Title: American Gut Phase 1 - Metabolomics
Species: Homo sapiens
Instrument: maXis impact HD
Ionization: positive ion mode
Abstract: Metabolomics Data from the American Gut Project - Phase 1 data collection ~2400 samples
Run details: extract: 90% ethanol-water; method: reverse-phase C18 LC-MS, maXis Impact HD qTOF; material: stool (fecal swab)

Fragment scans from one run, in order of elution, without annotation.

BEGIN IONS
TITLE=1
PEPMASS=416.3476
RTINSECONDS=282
94.0720 26
97.0993 30
99.0796 31
125.0971 61
133.0812 38
140.9507 55
143.0170 32
158.0951 72
161.1363 100
164.1105 32
183.1001 39
195.0410 26
217.1591 31
222.1033 32
231.1452 24
239.1028 35
251.0993 37
255.1427 42
255.2012 27
261.1215 26
279.2167 38
289.1785 34
291.1238 34
297.9508 26
351.2010 30
353.2102 30
379.1882 24
379.2495 34
397.1674 35
398.3527 30
399.3379 69
401.2718 27
407.7444 37
414.1655 41
414.2261 51
414.3235 55
END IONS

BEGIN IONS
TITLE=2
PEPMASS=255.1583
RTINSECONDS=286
99.0832 8
123.1183 6
131.0467 9
139.1169 5
155.9807 6
195.1221 9
201.1258 4
201.1556 6
204.0857 7
209.0722 8
231.9082 5
237.1500 4
255.1546 100
END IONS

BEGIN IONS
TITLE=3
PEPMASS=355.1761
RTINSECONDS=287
109.0668 22
117.0711 20
126.0926 20
135.1175 31
171.0170 16
172.0648 28
178.0843 20
183.1176 17
203.1025 22
217.0097 21
237.7928 22
243.1751 14
247.1724 20
248.9189 21
277.1137 20
283.3254 16
293.1382 16
295.2361 27
296.1819 21
323.2463 17
335.1891 17
339.1967 21
350.0651 23
353.1621 23
353.2188 23
355.1757 100
END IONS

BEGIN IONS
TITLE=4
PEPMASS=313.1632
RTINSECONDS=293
117.0720 5
120.0859 9
126.1000 6
137.0600 6
151.1116 11
169.1237 7
181.0482 6
230.1453 8
246.7378 6
259.1211 4
273.1362 9
278.3349 4
283.1775 5
293.2074 4
295.2218 6
297.1867 4
298.0660 14
311.1797 4
311.2115 7
313.1661 100
END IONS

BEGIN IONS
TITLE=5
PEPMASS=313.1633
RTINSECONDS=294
81.0707 17
99.0820 5
111.0793 6
113.1000 7
133.0978 5
135.0459 6
141.9560 4
144.1040 6
145.1054 5
159.0947 5
169.1246 6
173.1260 6
201.1500 4
209.1201 5
219.1202 4
253.1808 4
261.0860 4
275.1956 6
277.2193 6
286.1025 6
293.2126 12
311.1461 8
311.1760 5
313.1631 100
END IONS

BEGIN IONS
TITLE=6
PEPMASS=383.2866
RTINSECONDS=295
171.1391 100
172.1408 12
321.1660 2
365.2550 16
END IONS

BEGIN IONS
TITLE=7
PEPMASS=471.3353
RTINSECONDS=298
133.0868 4
147.1162 3
171.1390 100
172.1417 14
453.3075 18
454.3084 6
469.2033 5
END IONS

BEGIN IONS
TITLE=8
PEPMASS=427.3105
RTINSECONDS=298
89.0624 2
133.0871 2
171.1393 100
172.1411 11
409.2799 13
410.2842 4
425.2140 2
427.3140 3
END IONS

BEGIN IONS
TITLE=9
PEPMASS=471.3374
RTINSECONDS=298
89.0601 3
133.0851 4
171.1387 100
172.1420 10
453.3084 16
454.3094 3
469.2032 2
END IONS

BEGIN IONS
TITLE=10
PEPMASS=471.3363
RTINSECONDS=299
89.0611 3
133.0860 4
171.1387 100
172.1422 13
453.3050 17
454.3122 3
471.3342 3
END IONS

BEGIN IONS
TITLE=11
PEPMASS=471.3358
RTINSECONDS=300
89.0597 4
133.0859 4
171.1382 100
172.1436 13
177.1125 3
453.3036 15
454.3137 5
471.3354 4
END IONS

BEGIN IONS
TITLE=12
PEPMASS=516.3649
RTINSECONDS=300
89.0601 3
133.0860 6
171.1388 100
172.1420 10
497.3317 17
498.3346 4
514.3579 20
END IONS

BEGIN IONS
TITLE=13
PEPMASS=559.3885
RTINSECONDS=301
89.0601 4
133.0865 5
171.1388 100
172.1423 10
177.1115 3
303.2159 2
541.3580 22
542.3630 7
559.3893 15
END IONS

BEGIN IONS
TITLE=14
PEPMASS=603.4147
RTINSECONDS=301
89.0600 4
133.0859 6
171.1389 100
172.1420 11
177.1121 2
585.3846 13
586.3936 5
603.4168 16
END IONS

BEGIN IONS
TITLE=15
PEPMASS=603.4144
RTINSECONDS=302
89.0606 4
133.0859 7
171.1388 100
172.1422 12
177.1139 4
585.3855 19
586.3884 6
603.4166 22
END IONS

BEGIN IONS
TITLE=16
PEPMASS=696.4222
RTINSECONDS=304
172.1431 2
551.3055 3
692.4696 2
696.4216 100
END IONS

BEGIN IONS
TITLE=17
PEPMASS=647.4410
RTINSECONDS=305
89.0602 8
133.0871 9
171.1388 100
172.1434 10
177.1123 3
215.1621 2
629.4116 11
630.4152 3
647.4398 18
END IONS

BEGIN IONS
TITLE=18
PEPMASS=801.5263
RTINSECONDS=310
309.2603 2
355.2665 3
373.2741 6
374.2787 2
391.2854 9
392.2883 3
406.2944 2
408.3107 3
411.2509 100
412.2556 25
413.2664 65
414.2720 16
415.2658 2
431.2755 2
799.5173 3
801.5300 9
END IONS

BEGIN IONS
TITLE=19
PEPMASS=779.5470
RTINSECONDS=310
119.0855 2
145.1010 8
147.1179 6
161.1319 3
175.1507 3
199.1493 7
213.1628 4
215.1813 5
223.1490 2
227.1848 3
229.1570 3
243.1421 3
247.1698 3
255.1698 2
293.2265 2
307.2458 7
309.2586 37
310.2620 7
319.2439 5
325.2525 40
326.2547 9
335.2395 7
337.2509 8
353.2488 18
354.2562 4
355.2633 43
356.2670 10
371.2588 87
372.2629 22
373.2724 54
374.2783 15
389.2684 72
390.2736 19
391.2853 100
392.2878 16
393.2900 3
END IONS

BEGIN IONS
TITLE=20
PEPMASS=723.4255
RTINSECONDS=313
133.0833 2
227.2002 2
333.2130 2
337.2390 2
355.2655 4
371.2563 4
391.2749 2
392.2919 2
411.2518 100
412.2544 17
413.2639 24
414.2645 5
429.2402 2
721.3173 3
721.3721 3
721.4243 5
END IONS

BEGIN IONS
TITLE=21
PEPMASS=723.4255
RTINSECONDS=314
89.0609 2
335.2191 3
337.2401 3
355.2603 2
373.2747 8
374.2738 3
407.2979 2
411.2524 100
412.2540 24
413.2694 17
414.2704 6
525.1618 2
721.4316 4
END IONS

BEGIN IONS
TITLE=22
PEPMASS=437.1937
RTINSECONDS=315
117.0719 9
119.0902 7
122.8526 7
133.0652 12
137.1358 8
151.0394 11
161.1319 9
169.0289 8
177.1156 8
203.1812 7
231.1692 7
235.0859 7
240.9888 7
249.1043 8
258.0775 11
260.0058 7
266.9757 7
269.1911 8
372.4077 7
375.1288 7
377.1842 9
377.2270 10
381.3257 10
385.2723 7
394.1212 7
398.0307 16
406.3606 11
407.1477 8
408.1296 7
409.1633 8
414.0616 8
423.1725 13
430.1331 17
431.1371 15
431.1706 7
437.1985 100
END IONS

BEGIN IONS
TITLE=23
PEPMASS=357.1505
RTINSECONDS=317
91.0557 5
107.0858 5
120.0930 6
121.0645 5
137.1337 4
151.0578 4
157.1026 5
167.0544 5
177.1637 6
211.1664 4
239.1622 4
253.0981 3
273.1882 5
283.1878 5
314.1821 7
315.1918 4
321.2471 5
331.1976 8
332.1970 5
332.3071 6
339.2310 5
347.8481 5
353.1589 4
355.2618 17
357.1458 100
END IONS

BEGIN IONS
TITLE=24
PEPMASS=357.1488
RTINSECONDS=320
81.0691 12
92.0586 11
95.0476 6
109.1012 5
129.1356 8
133.1018 7
139.1143 5
153.0943 4
161.0773 7
161.1385 6
171.1163 7
282.2234 10
323.1598 6
332.2006 9
333.1794 6
341.2215 5
341.2425 7
355.2611 5
355.2935 8
357.1479 100
END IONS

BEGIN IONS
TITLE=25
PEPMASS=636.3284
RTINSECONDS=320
124.0843 12
128.0621 30
129.0663 17
133.0642 12
143.0824 15
145.1068 13
149.1285 20
153.0937 13
157.1008 20
160.9883 10
184.0870 13
199.1138 10
199.1469 100
251.1791 11
257.1865 12
259.1694 55
273.2228 10
311.1784 10
319.1977 36
321.2366 13
323.2740 11
331.1872 20
341.1944 10
359.2645 17
389.2617 11
399.2085 16
454.2492 16
557.2863 15
576.0938 15
579.2870 12
581.2590 13
604.3522 10
621.4422 12
633.3726 27
633.4101 16
634.3488 22
END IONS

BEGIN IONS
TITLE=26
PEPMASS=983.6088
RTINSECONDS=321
77.9932 7
89.0629 6
169.1011 8
173.0625 6
174.1379 9
176.1098 8
177.0933 7
190.1249 6
201.1689 6
257.1574 8
299.1710 6
342.1984 7
345.1852 11
357.1487 69
358.1526 21
359.1508 10
368.2961 6
375.1548 9
504.3617 6
506.3259 34
548.3318 15
555.1426 8
566.3447 100
567.3560 39
631.4316 6
651.3677 6
669.2559 6
669.3253 8
673.4351 9
691.4300 58
692.4380 43
693.3057 9
693.4445 7
917.6906 9
947.4191 6
958.5006 6
END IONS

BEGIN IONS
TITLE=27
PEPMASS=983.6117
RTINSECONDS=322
133.0847 6
149.1322 6
154.0979 6
277.0868 7
324.2600 5
346.1931 6
357.1486 100
358.1554 15
359.1466 5
366.2809 5
375.1603 6
383.7224 7
453.2385 5
471.2735 6
483.2945 5
506.3313 21
507.3336 25
549.3413 8
566.2998 7
566.3517 84
567.3439 37
595.3425 12
596.3579 6
631.4183 9
647.8738 6
650.3605 6
669.3856 6
677.4083 5
689.4126 6
691.4294 84
692.4363 33
744.2927 6
750.3434 6
813.4336 5
935.5422 5
981.5016 6
END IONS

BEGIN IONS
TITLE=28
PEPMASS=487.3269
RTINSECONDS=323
117.0525 8
119.0536 12
128.0618 11
133.1036 16
145.0990 11
147.1191 8
154.9456 9
155.1448 8
159.1178 9
163.1489 9
185.1210 8
187.1487 9
214.1579 9
215.1870 8
221.1070 11
247.1701 8
300.1481 11
307.1996 14
310.1997 8
331.2151 8
355.0851 14
364.2240 8
367.1633 10
387.0959 10
390.3072 9
406.7416 11
411.2381 10
418.7194 11
424.1913 9
426.1230 9
437.1935 9
442.1504 8
442.1952 18
444.1485 10
445.1435 8
487.3283 100
END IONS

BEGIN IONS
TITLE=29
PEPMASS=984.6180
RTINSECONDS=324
143.0937 5
215.1845 5
219.1219 8
253.1373 7
313.1310 6
335.2021 6
357.1489 94
358.1515 26
359.1430 8
375.1579 14
387.2565 5
481.2480 6
488.3141 7
506.3257 22
538.3087 6
559.2894 7
566.1370 6
566.3483 71
567.3513 17
568.3518 8
581.8539 7
631.4175 10
637.3930 5
655.4074 7
665.3599 5
669.3230 15
669.3717 6
691.4316 100
692.4409 31
693.4481 5
819.4957 6
845.4792 6
930.1107 6
941.7543 7
944.4005 8
947.7016 10
END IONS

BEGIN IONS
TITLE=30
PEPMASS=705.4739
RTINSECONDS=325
121.1033 29
125.0941 14
154.0801 10
155.1421 11
156.0896 10
167.1060 12
168.1135 11
169.1098 10
185.1516 15
190.1166 12
194.1200 10
215.1909 13
221.1556 10
222.0737 11
232.0422 10
243.2113 13
247.0291 13
247.1655 16
299.2422 12
349.1966 14
355.2611 39
357.1439 33
357.2811 100
358.2843 37
373.1784 12
373.2742 48
374.2789 21
375.2921 18
409.1678 11
416.2401 10
423.1690 11
524.8239 10
539.7487 11
699.3364 14
703.4100 14
703.4669 13
END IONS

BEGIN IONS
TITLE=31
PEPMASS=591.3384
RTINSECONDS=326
103.0385 5
117.0930 4
124.1256 8
133.0828 5
134.0876 4
166.0948 7
190.0550 5
200.0752 4
214.1152 7
227.1432 6
229.1608 6
253.1521 4
265.1756 5
269.2194 6
274.1787 6
288.0632 5
310.2085 7
345.1846 4
350.1869 4
356.2021 5
359.1728 5
367.2083 4
409.2722 5
418.0027 8
457.2804 7
486.3030 10
502.2095 5
513.2739 10
525.2792 4
532.2195 4
535.2589 4
548.3049 5
575.2832 4
587.9999 5
589.3596 14
591.3410 100
END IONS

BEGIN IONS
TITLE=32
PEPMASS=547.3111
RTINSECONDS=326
89.0614 12
107.0861 4
119.0911 4
131.0698 3
135.1225 5
155.0835 3
167.1021 4
168.1078 5
177.1131 4
187.1470 6
195.1066 3
195.1650 3
231.1749 6
235.1286 3
252.1789 3
253.1554 4
263.1593 3
265.1586 5
276.9984 4
278.0830 3
291.1971 3
357.1144 3
374.2888 3
402.1922 5
412.2370 3
414.2639 4
437.2732 4
468.3286 5
501.3094 5
513.3931 4
513.9409 3
538.3306 7
545.1860 4
545.2274 3
545.2999 5
547.3117 100
END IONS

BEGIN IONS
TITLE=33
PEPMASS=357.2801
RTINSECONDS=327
81.0689 11
83.0854 9
91.0548 23
95.0828 9
102.0990 11
107.0848 20
109.1007 11
131.8610 9
133.0988 14
145.0483 9
147.0941 11
147.1134 15
149.0980 11
151.1137 13
157.1011 14
159.1149 12
163.1051 15
168.0551 9
175.1475 9
180.1113 13
184.2203 19
187.1483 10
190.0991 11
195.1398 25
197.0972 12
208.1277 9
235.1752 13
249.1881 11
257.1955 10
269.2661 9
275.2007 11
285.2275 17
333.1938 26
339.2657 12
355.2270 12
357.2827 100
END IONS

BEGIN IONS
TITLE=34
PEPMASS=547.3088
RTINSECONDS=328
83.0480 5
84.0841 5
111.0838 7
126.0996 3
135.1169 4
138.1325 6
145.1042 5
177.1091 5
191.1425 6
199.1738 3
205.1297 4
224.0733 5
227.1959 5
252.1551 3
259.1840 4
289.1917 4
298.1681 6
323.2262 4
336.7083 7
352.2050 4
359.0661 5
367.2098 5
380.9735 4
383.0447 4
411.2335 4
425.2071 6
427.2729 4
428.2498 5
437.3299 4
440.2623 4
502.0911 4
517.2643 3
545.2493 4
545.2889 4
545.3385 8
547.3082 100
END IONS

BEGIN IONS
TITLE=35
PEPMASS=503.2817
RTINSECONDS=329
89.0614 4
133.0809 3
159.1180 4
167.0893 5
174.0948 4
187.1105 5
187.1513 4
191.1858 4
201.1657 4
202.0053 4
207.0686 5
223.1317 4
231.1782 7
237.1680 4
247.1702 7
253.0874 5
268.9745 4
274.2270 5
285.2096 4
288.9886 4
307.1938 4
323.2285 5
349.2200 5
375.2080 4
405.3760 4
414.1742 4
418.1490 4
429.2185 4
435.1452 11
440.1524 9
458.1730 12
470.2369 4
473.3403 4
500.2397 6
501.3112 10
503.2809 100
END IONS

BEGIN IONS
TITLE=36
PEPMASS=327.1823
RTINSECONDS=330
77.0039 12
91.0566 6
105.0651 9
123.0826 7
127.1128 10
133.0972 11
146.1118 10
147.1100 8
149.1358 5
163.1195 10
171.0118 9
179.0558 6
184.1333 6
185.1512 5
196.0739 11
199.0509 6
202.1563 6
237.1896 9
255.1241 8
265.1444 6
271.1316 6
283.1828 8
285.1507 6
311.1827 5
327.1799 100
END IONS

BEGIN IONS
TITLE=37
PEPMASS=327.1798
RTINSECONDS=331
85.0620 9
85.0985 9
86.1054 8
92.0617 9
105.0733 7
123.1165 9
129.9805 11
131.0906 9
149.0940 9
165.1150 7
171.0155 9
179.0169 7
181.1244 8
204.0966 6
207.1689 8
211.0754 11
265.1362 6
279.2030 8
281.9042 8
309.1862 8
312.2491 9
325.1677 21
327.1830 100
END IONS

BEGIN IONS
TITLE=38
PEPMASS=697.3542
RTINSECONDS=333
81.0317 10
91.0553 9
117.0907 9
123.1157 9
133.0868 7
137.0986 7
221.0977 8
229.0372 11
237.1301 7
277.0591 7
277.1600 7
296.2226 7
307.1855 7
311.2892 9
347.0331 9
349.1960 8
357.1423 19
371.1650 100
372.1646 8
373.1735 11
403.1600 9
444.2530 9
451.6951 10
481.0999 8
481.2018 9
520.9914 8
530.7760 8
551.9791 9
584.2553 8
586.3170 9
594.0085 7
640.9287 9
651.8934 7
694.4089 20
695.3546 9
695.4436 11
END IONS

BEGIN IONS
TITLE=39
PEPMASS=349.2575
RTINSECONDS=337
81.0692 4
89.0613 6
95.0850 29
109.1029 10
117.0697 2
121.0975 3
133.0804 2
137.1316 5
142.0800 3
151.1489 34
151.1849 3
152.1494 11
193.1618 2
198.9584 4
199.1706 100
200.1745 11
200.9341 2
203.1482 3
211.1379 3
211.1680 14
231.1739 2
238.1165 3
249.1411 3
271.1888 18
272.1964 2
289.1845 5
330.1819 3
330.2914 3
331.1947 2
347.1687 2
END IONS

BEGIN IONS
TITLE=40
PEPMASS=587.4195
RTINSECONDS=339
89.0608 6
133.0872 5
177.1129 3
199.1702 100
200.1738 14
569.3889 19
570.3933 6
587.4189 15
END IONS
